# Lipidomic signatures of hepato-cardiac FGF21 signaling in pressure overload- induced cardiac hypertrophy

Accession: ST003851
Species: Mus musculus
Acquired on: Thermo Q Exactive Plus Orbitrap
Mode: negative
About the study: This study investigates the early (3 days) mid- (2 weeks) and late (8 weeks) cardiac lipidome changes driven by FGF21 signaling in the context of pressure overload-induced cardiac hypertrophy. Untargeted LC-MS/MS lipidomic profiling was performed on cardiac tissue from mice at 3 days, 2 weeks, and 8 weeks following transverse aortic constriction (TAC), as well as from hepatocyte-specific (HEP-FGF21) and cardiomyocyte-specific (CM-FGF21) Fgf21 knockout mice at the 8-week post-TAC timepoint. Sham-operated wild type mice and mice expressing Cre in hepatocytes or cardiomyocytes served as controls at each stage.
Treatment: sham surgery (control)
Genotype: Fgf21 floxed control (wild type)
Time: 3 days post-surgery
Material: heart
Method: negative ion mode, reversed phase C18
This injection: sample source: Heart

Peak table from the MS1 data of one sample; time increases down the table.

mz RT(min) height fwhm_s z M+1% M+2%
258.901 0.48 1.5e6 14 - - -
219.832 0.51 4.6e5 2 - - -
163.839 0.52 3.8e6 7 - - -
182.012 0.52 1.4e6 5 - - -
180.972 0.55 2.0e6 6 - - -
206.988 0.55 7.1e5 6 - - -
159.007 0.59 1.1e7 6 - - -
159.974 0.59 1.1e6 10 - - -
247.022 0.59 1.0e6 8 - - -
171.065 0.59 5.8e5 7 - - -
156.980 0.59 5.4e5 9 - - -
187.096 0.59 4.3e5 8 - - -
239.129 0.59 3.9e5 8 - - -
158.977 0.62 3.7e7 7 1 3 15
159.978 0.62 5.1e6 8 1 13 3
160.934 0.62 1.4e6 5 - - -
386.940 0.62 9.1e5 8 - - -
387.941 0.62 4.0e5 7 - - -
242.176 0.62 3.9e5 5 - - -
307.907 0.65 8.0e5 12 - - -
259.901 0.65 5.8e5 4 - - -
289.949 0.65 5.0e5 8 1 22 -
242.906 0.65 4.5e5 7 - - -
173.925 0.65 3.9e5 6 - - -
199.850 0.67 5.3e5 5 - - -
258.901 0.69 3.0e6 21 - - -
200.858 0.70 8.7e6 21 - - -
215.845 0.71 3.7e5 12 - - -
309.171 0.73 5.2e5 6 1 16 -
193.926 0.73 4.0e5 17 - - -
293.176 0.75 2.3e7 5 1 19 1
431.184 0.75 7.1e6 5 1 18 2
236.105 0.75 3.0e6 5 1 15 -
393.102 0.75 2.5e6 4 1 12 -
221.154 0.75 1.5e6 5 1 17 -
297.153 0.75 4.7e5 6 1 13 -
220.146 0.75 4.6e5 5 1 11 -
207.138 0.76 2.7e6 4 1 14 -
239.129 0.76 2.6e6 6 1 15 -
201.858 0.76 2.2e6 21 - - -
195.138 0.76 1.1e6 6 1 14 -
199.850 0.76 5.8e5 6 - - -
202.856 0.76 5.4e5 21 - - -
239.067 0.76 4.0e5 6 1 12 -
259.901 0.81 6.9e5 16 1 8 -
311.169 0.82 1.3e6 7 1 17 5
198.864 0.82 9.5e5 21 - - -
388.156 0.83 6.5e5 5 1 23 -
215.845 0.83 3.8e5 5 - - -
199.850 0.85 8.4e5 11 1 23 6
215.845 0.90 3.8e5 20 - - -
325.185 0.92 1.3e6 7 1 17 5
612.331 0.93 1.2e7 6 1 34 6
524.279 0.96 8.6e6 7 1 30 5
508.268 0.98 1.3e6 9 1 25 5
588.331 0.99 2.3e6 6 1 31 6
159.974 0.99 4.2e5 29 - - -
538.316 1.00 4.0e5 7 1 33 -
552.274 1.01 6.7e5 6 1 27 -
339.200 1.02 7.8e5 7 - - -
500.279 1.02 7.6e5 6 1 24 -
614.347 1.02 4.5e5 7 1 36 -
193.926 1.02 4.4e5 14 - - -
564.331 1.03 1.8e7 8 1 28 5
422.328 1.06 3.7e5 7 1 29 -
476.279 1.08 8.9e5 7 1 23 -
279.233 1.08 5.0e5 7 1 20 -
468.333 1.09 4.5e5 7 1 31 -
590.347 1.13 6.7e5 8 1 34 7
258.901 1.16 2.2e6 11 - - -
199.850 1.17 7.0e5 3 - - -
464.279 1.18 3.4e6 7 1 23 3
186.103 1.23 5.4e5 9 - - -
174.955 1.25 9.9e5 139 - - -
473.283 1.25 7.4e5 6 1 28 -
193.926 1.25 5.0e5 5 - - -
540.331 1.26 6.0e7 7 1 27 5
480.310 1.26 1.2e6 7 1 26 4
1035.665 1.26 9.2e5 5 1 56 18
689.260 1.26 5.6e5 7 1 30 11
688.262 1.26 3.8e5 7 - - -
255.233 1.27 3.9e5 7 - - -
654.309 1.27 3.5e5 7 1 37 -
566.347 1.31 4.0e6 11 1 27 6
452.279 1.33 2.3e6 7 1 24 4
199.850 1.35 5.0e5 3 - - -
478.294 1.41 5.0e5 7 - - -
554.347 1.50 9.2e5 8 1 29 5
436.284 1.54 7.5e5 7 1 18 -
462.300 1.60 3.6e5 7 1 25 -
258.901 1.63 2.3e6 19 - - -
201.858 1.63 1.5e6 26 - - -
259.901 1.63 5.4e5 14 1 9 -
202.856 1.63 3.7e5 25 - - -
200.858 1.66 6.5e6 26 - - -
198.864 1.67 7.0e5 25 - - -
199.850 1.69 7.5e5 23 1 21 -
258.901 1.72 2.3e6 6 - - -
186.103 1.78 5.2e5 35 - - -
568.362 1.80 4.1e7 7 1 28 5
508.341 1.80 6.6e5 8 1 23 -
717.292 1.80 4.7e5 7 1 34 -
193.926 1.80 4.4e5 3 - - -
1091.727 1.80 4.3e5 6 1 69 21
342.856 1.82 4.2e5 24 - - -
193.926 1.83 4.7e5 51 - - -
427.159 1.90 1.0e6 6 1 18 -
327.234 1.90 3.9e5 6 1 20 -
480.310 1.91 3.9e6 8 1 24 4
258.901 1.92 2.4e6 11 - - -
199.850 1.94 6.0e5 4 1 22 -
159.974 2.05 6.5e5 24 1 7 -
403.159 2.11 3.5e5 6 1 16 -
582.379 2.18 6.3e5 9 1 34 8
464.315 2.22 7.0e5 8 1 25 -
408.162 2.23 3.9e5 6 1 15 -
379.159 2.25 1.5e6 6 1 13 -
199.850 2.60 7.3e5 50 - - -
465.305 2.60 7.2e5 8 1 28 5
596.394 2.66 1.0e6 9 1 31 6
355.159 2.89 1.2e6 6 1 12 -
201.858 2.97 2.9e6 9 1 5 3
198.864 2.97 1.4e6 9 - - -
259.901 2.97 1.0e6 9 1 10 -
202.856 2.97 6.9e5 9 - - -
158.974 3.00 1.3e7 6 1 3 3
457.227 3.00 5.6e6 4 1 23 3
381.175 3.00 2.2e6 4 1 11 -
159.974 3.00 1.5e6 6 1 7 -
723.596 3.00 6.8e5 5 1 41 12
156.980 3.00 6.6e5 6 - - -
341.858 3.00 5.1e5 8 - - -
557.152 3.00 4.4e5 6 1 41 -
193.926 3.00 4.3e5 164 - - -
342.856 3.01 7.1e5 7 - - -
325.185 3.01 3.9e5 6 1 25 -
200.858 3.03 1.3e7 9 - - -
258.901 3.03 4.7e6 9 1 2 -
256.906 3.03 4.0e5 9 - - -
220.887 3.35 1.2e6 2 - - -
222.884 3.35 7.7e5 2 - - -
865.504 3.60 2.7e6 6 1 57 17
407.249 3.64 3.4e6 5 1 12 7
841.504 3.78 4.3e5 6 1 50 13
258.901 3.84 2.5e6 57 - - -
383.191 3.85 1.2e6 5 1 14 -
867.520 3.86 4.7e5 6 1 58 20
817.504 3.92 2.9e6 6 1 50 13
199.850 4.08 7.9e5 101 - - -
769.504 4.27 9.8e5 7 1 45 13
880.515 4.29 3.4e5 10 - - -
846.530 4.32 4.1e5 8 1 53 18
896.546 4.33 9.1e5 7 1 56 16
881.520 4.47 4.4e5 7 1 48 15
872.546 4.52 5.1e6 7 1 56 16
808.494 4.56 6.0e5 7 1 55 16
401.881 4.56 3.7e5 55 - - -
857.520 4.62 6.5e5 7 1 54 15
819.520 4.68 7.5e5 7 1 53 16
784.494 4.79 8.3e6 7 1 49 13
922.562 4.79 4.6e6 7 1 61 19
798.530 4.79 4.8e5 9 1 46 10
844.515 4.80 1.1e6 7 1 47 14
212.910 4.82 3.7e5 136 - - -
848.546 4.84 3.1e6 8 1 49 15
719.536 4.84 4.8e5 7 1 42 -
215.845 4.84 3.7e5 80 - - -
898.562 4.87 4.1e5 7 - - -
822.531 4.93 5.3e6 7 1 48 -
881.520 4.97 2.3e6 7 1 53 16
258.901 4.98 1.3e6 7 - - -
769.504 5.01 4.9e5 7 1 44 11
824.546 5.02 6.3e6 7 1 49 13
745.552 5.06 2.1e6 8 1 42 10
834.510 5.07 1.9e6 7 1 50 13
342.856 5.07 5.3e5 21 - - -
907.536 5.10 3.7e5 9 1 58 19
898.562 5.11 3.0e6 8 1 56 16
186.103 5.12 5.6e5 208 - - -
810.510 5.14 6.8e5 7 1 56 13
760.493 5.15 9.6e5 8 1 48 14
771.519 5.16 5.1e5 8 1 46 15
848.546 5.19 8.0e6 13 1 53 14
924.578 5.23 1.6e6 7 1 59 19
734.478 5.25 1.2e6 6 1 44 10
258.901 5.25 8.9e5 3 - - -
798.530 5.27 4.5e5 7 1 47 16
857.520 5.29 2.8e6 7 1 47 14
814.540 5.36 8.1e5 8 - - -
736.494 5.36 4.5e5 8 1 40 12
793.503 5.37 8.3e5 7 1 52 13
874.561 5.38 1.1e8 8 1 54 16
768.498 5.39 9.5e5 7 1 50 20
828.519 5.39 4.7e5 8 1 50 17
815.544 5.40 3.8e5 7 1 31 -
988.538 5.40 3.5e5 13 1 69 -
760.493 5.42 7.3e6 7 1 45 10
810.509 5.42 1.5e6 7 1 56 15
1023.491 5.43 5.4e5 19 - - -
883.535 5.46 1.9e6 10 1 51 17
833.520 5.51 1.9e6 8 1 46 14
774.530 5.51 1.4e6 10 1 47 11
848.546 5.52 1.8e6 10 1 53 14
836.525 5.56 5.6e5 6 1 55 14
733.551 5.57 1.1e6 8 1 43 9
342.856 5.57 4.5e5 12 - - -
200.858 5.60 9.5e5 14 - - -
836.546 5.63 7.3e6 8 1 50 13
258.901 5.63 3.5e5 9 - - -
186.103 5.65 5.3e5 32 - - -
859.535 5.69 1.9e6 9 1 49 15
935.438 5.70 1.3e6 13 1 52 17
820.514 5.72 4.4e6 10 1 48 15
920.440 5.74 4.6e5 7 1 51 -
769.503 5.74 4.1e5 9 1 47 -
884.440 5.75 3.4e5 7 1 52 -
786.509 5.77 9.4e7 8 1 49 14
886.434 5.77 5.5e6 7 1 60 18
934.440 5.77 3.5e5 13 - - -
850.561 5.78 1.2e7 10 1 52 15
900.577 5.78 1.0e6 10 1 60 24
824.546 5.81 4.5e6 10 1 49 15
883.535 5.83 6.4e5 11 1 60 -
846.530 5.85 2.1e6 10 1 57 15
736.493 5.85 6.7e5 8 1 47 13
876.577 5.90 5.2e6 8 1 55 17
760.493 5.90 9.9e5 8 1 46 11
763.561 5.90 4.0e5 7 1 48 13
862.561 5.93 2.1e6 11 1 50 15
718.483 5.93 1.1e6 8 1 44 -
200.858 5.93 6.9e5 6 - - -
174.955 5.93 4.1e5 60 - - -
800.545 5.96 2.6e6 27 1 46 12
845.428 5.96 3.8e5 7 1 56 18
745.504 6.00 1.4e7 9 1 45 11
858.566 6.03 1.5e6 9 1 59 16
748.493 6.03 1.0e6 9 1 46 -
826.562 6.05 3.1e7 10 1 51 14
975.491 6.05 3.9e5 11 1 68 25
812.546 6.07 6.7e5 10 1 52 18
186.103 6.12 5.1e5 24 - - -
712.493 6.12 4.4e5 9 1 38 -
871.535 6.13 5.7e5 9 1 49 19
744.499 6.15 7.2e5 10 - - -
762.509 6.19 6.2e6 9 1 45 11
812.525 6.19 2.8e6 9 1 52 14
736.494 6.22 1.5e6 8 1 44 12
860.583 6.26 4.2e5 8 1 62 16
212.910 6.28 5.3e5 9 - - -
200.858 6.29 3.1e6 6 - - -
258.901 6.29 9.9e5 6 - - -
201.858 6.29 6.9e5 6 - - -
198.864 6.29 3.5e5 4 - - -
342.856 6.31 5.8e5 19 - - -
789.549 6.31 3.6e5 9 1 17 -
937.454 6.33 1.2e6 6 1 55 15
923.438 6.33 4.6e5 5 1 57 -
341.858 6.33 4.6e5 5 - - -
838.561 6.33 4.3e5 17 1 48 -
788.525 6.35 1.4e7 6 1 49 12
158.974 6.35 1.1e7 7 1 4 2
774.509 6.35 6.2e6 6 1 46 12
485.273 6.35 4.1e6 5 1 22 -
745.503 6.35 2.9e6 6 1 37 8
772.523 6.35 2.0e6 6 - - -
888.450 6.35 1.7e6 5 1 60 22
822.530 6.35 1.7e6 5 1 53 16
159.974 6.35 1.3e6 7 1 11 -
874.434 6.35 8.3e5 5 - - -
847.535 6.35 6.5e5 6 1 39 -
773.536 6.35 6.4e5 6 1 75 -
862.434 6.35 6.1e5 4 1 32 -
800.524 6.35 5.1e5 6 1 46 -
156.980 6.35 4.6e5 7 - - -
846.530 6.35 4.2e5 6 - - -
530.271 6.35 4.1e5 5 - - -
514.276 6.38 2.5e6 5 1 28 -
744.498 6.38 1.5e6 6 - - -
733.503 6.38 8.9e5 6 1 43 -
802.540 6.38 6.9e5 5 1 43 -
694.482 6.38 4.6e5 6 1 34 -
747.567 6.39 8.4e6 10 1 49 12
804.519 6.39 7.2e6 12 1 55 16
964.537 6.39 5.2e5 14 1 57 -
790.541 6.47 2.1e6 9 1 44 -
850.561 6.48 2.8e8 10 1 52 15
840.534 6.48 4.6e5 11 1 67 -
738.509 6.50 9.2e6 6 1 46 10
790.520 6.50 3.4e5 4 1 56 -
999.491 6.52 4.4e5 26 - - -
770.514 6.54 3.6e7 7 1 49 12
909.551 6.55 6.3e6 8 1 56 17
870.439 6.56 5.4e5 6 1 56 30
919.443 6.57 4.5e5 9 1 52 22
750.530 6.59 1.7e6 10 1 46 13
830.535 6.60 1.6e6 11 1 47 18
186.103 6.65 4.4e5 8 - - -
814.561 6.67 4.1e5 16 - - -
876.577 6.68 2.5e7 10 1 52 15
744.498 6.68 7.9e5 9 - - -
773.582 6.76 1.4e6 9 1 50 13
200.858 6.84 6.5e5 6 - - -
186.103 6.84 4.7e5 16 - - -
937.454 6.84 4.2e5 8 1 68 20
776.545 6.85 2.6e6 10 1 46 11
934.455 6.85 6.4e5 6 1 62 52
810.567 6.85 5.0e5 9 1 48 18
732.498 6.86 8.4e5 9 1 49 13
834.530 6.89 3.3e7 12 1 52 14
892.535 6.89 4.8e6 12 1 54 15
759.519 6.89 3.8e5 11 1 49 -
844.551 6.89 3.6e5 11 - - -
911.438 6.90 4.6e5 18 1 54 -
863.437 6.95 3.4e6 11 1 31 9
902.592 6.95 7.7e5 6 1 42 20
860.440 6.96 3.6e5 11 1 48 -
826.561 6.97 5.7e7 10 1 50 14
766.539 6.97 3.6e5 13 1 56 -
862.434 7.00 5.8e6 12 - - -
762.509 7.02 1.9e8 11 1 47 12
885.550 7.05 1.2e8 6 1 51 16
231.931 7.05 3.5e5 5 - - -
985.476 7.07 9.9e5 6 1 69 25
806.535 7.08 4.0e5 11 1 39 -
821.535 7.10 1.7e6 9 1 51 17
746.514 7.11 9.7e5 9 - - -
852.577 7.13 3.0e7 10 1 50 14
720.498 7.13 1.8e6 9 1 63 21
911.566 7.14 3.9e6 8 1 57 18
758.514 7.14 4.0e5 8 - - -
749.582 7.17 1.2e6 8 1 43 13
818.535 7.20 6.8e5 17 1 46 -
888.450 7.21 5.9e6 9 1 56 22
864.577 7.21 1.0e6 10 1 64 20
788.525 7.22 1.5e8 10 1 49 13
772.530 7.22 7.4e5 9 1 48 -
937.454 7.22 4.4e5 11 1 57 25
792.536 7.25 7.3e5 8 1 27 -
159.974 7.25 4.9e5 29 - - -
834.566 7.28 3.5e7 9 1 50 14
861.550 7.28 1.4e7 7 1 48 16
802.561 7.29 9.4e7 10 1 46 13
847.444 7.29 1.4e6 9 1 42 -
878.593 7.30 1.3e6 11 1 54 -
747.519 7.32 6.2e7 9 1 45 11
742.541 7.32 7.7e5 8 1 50 -
752.550 7.37 5.0e5 12 1 41 13
810.530 7.40 1.5e6 17 1 53 14
159.974 7.43 4.8e5 8 - - -
722.514 7.47 1.3e6 9 1 54 12
761.582 7.47 9.0e5 9 - - -
836.546 7.48 9.2e5 15 1 54 -
762.586 7.50 3.6e5 9 - - -
864.577 7.51 8.6e6 10 1 50 15
860.582 7.52 3.9e6 11 1 53 16
814.541 7.52 2.1e6 9 1 52 14
828.578 7.54 2.8e7 11 1 50 13
738.509 7.54 1.7e7 9 1 46 11
838.434 7.54 5.2e5 8 1 45 16
848.546 7.55 9.7e6 11 1 51 -
887.438 7.56 3.8e5 9 - - -
797.535 7.60 4.3e5 12 - - -
764.544 7.63 1.1e6 7 1 46 13
186.103 7.67 4.8e5 37 - - -
836.582 7.69 1.5e7 11 1 53 14
787.534 7.69 5.4e5 19 - - -
786.530 7.74 1.1e6 20 - - -
776.524 7.76 1.7e6 10 1 46 13
913.454 7.76 5.5e5 13 1 63 -
764.525 7.77 2.0e7 13 1 50 12
878.593 7.81 9.7e5 11 1 59 19
864.450 7.82 6.5e5 11 1 66 18
855.597 7.84 4.1e5 11 1 33 -
852.577 7.86 4.9e6 13 1 50 16
862.597 7.86 1.6e6 11 1 53 18
200.858 7.86 4.4e5 4 - - -
714.509 7.90 1.2e7 11 1 44 11
810.566 7.91 4.0e6 11 1 46 12
790.540 7.91 2.7e6 12 1 54 13
814.434 7.91 8.3e5 9 1 56 -
790.561 7.92 4.8e5 22 1 62 14
1462.028 7.93 6.4e5 7 1 86 46
887.566 7.94 7.6e6 9 1 48 14
844.444 7.97 7.5e5 13 1 61 -
746.514 7.98 2.1e8 10 1 48 12
846.439 7.98 1.6e7 12 1 58 17
1494.033 7.99 3.5e6 9 1 94 38
159.974 8.01 5.5e5 64 - - -
894.445 8.01 4.1e5 13 - - -
895.443 8.03 7.5e5 17 1 60 -
776.524 8.11 1.6e7 9 1 49 13
876.450 8.12 1.1e6 9 1 55 20
848.581 8.12 4.0e5 12 1 47 13
840.577 8.14 1.7e6 12 1 50 14
840.449 8.15 7.4e5 11 1 49 19
740.525 8.17 9.5e6 10 1 43 11
824.546 8.17 1.8e6 13 1 47 -
899.567 8.17 9.5e5 10 1 55 20
854.593 8.17 8.7e5 14 - - -
772.530 8.20 8.3e7 11 1 51 14
